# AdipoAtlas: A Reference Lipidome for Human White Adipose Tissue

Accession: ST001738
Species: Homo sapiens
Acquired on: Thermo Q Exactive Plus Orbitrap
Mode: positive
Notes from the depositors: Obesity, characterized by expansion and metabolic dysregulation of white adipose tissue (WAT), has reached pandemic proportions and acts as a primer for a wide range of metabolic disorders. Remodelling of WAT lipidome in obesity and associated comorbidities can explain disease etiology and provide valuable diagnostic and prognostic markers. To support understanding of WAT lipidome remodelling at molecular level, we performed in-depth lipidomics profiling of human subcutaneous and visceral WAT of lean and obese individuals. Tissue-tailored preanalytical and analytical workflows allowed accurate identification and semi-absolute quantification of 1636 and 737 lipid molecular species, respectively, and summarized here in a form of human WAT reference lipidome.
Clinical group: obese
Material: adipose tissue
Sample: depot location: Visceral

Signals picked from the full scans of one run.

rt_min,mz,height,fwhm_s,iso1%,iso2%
15.01,754.538,1.6e6,12,52,-
15.01,159.011,1.5e6,4,-,-
15.06,141.000,4.2e6,5,-,-
15.06,118.065,2.2e6,65,-,-
15.07,149.023,1.7e6,8,-,-
15.07,633.506,5.8e5,11,-,-
15.10,429.373,5.8e6,15,31,-
15.10,830.569,1.6e6,16,58,17
15.10,583.433,6.6e5,10,41,-
15.12,469.365,2.2e6,10,36,5
15.12,226.951,1.8e6,12,-,-
15.13,118.065,2.0e6,3,-,-
15.14,141.000,4.0e6,7,-,-
15.14,214.095,1.3e6,15,-,-
15.15,387.353,2.5e6,12,-,-
15.15,407.328,7.6e5,9,37,-
15.17,780.553,3.3e6,18,-,-
15.17,114.092,1.4e6,14,-,-
15.19,223.096,1.0e6,35,-,-
15.20,214.084,1.4e6,19,-,-
15.21,416.365,4.1e6,11,28,5
15.21,438.347,3.3e6,11,31,4
15.21,781.557,1.6e6,18,-,-
15.21,625.519,8.7e5,8,41,-
15.22,177.055,1.9e6,153,-,-
15.22,103.956,1.3e6,10,-,-
15.22,415.357,1.0e6,10,-,-
15.22,159.030,8.7e5,11,-,-
15.22,160.023,6.7e5,45,-,-
15.24,146.980,4.2e6,86,-,-
15.25,102.092,3.8e6,8,-,-
15.25,732.544,1.2e6,24,-,-
15.25,454.321,9.4e5,12,25,-
15.25,125.986,9.3e5,50,-,-
15.26,226.951,2.0e6,7,-,-
15.26,159.011,1.5e6,7,-,-
15.28,677.559,9.7e5,12,39,-
15.28,753.523,5.9e5,23,-,-
15.30,226.951,2.3e6,6,-,-
15.31,158.964,5.9e5,37,-,-
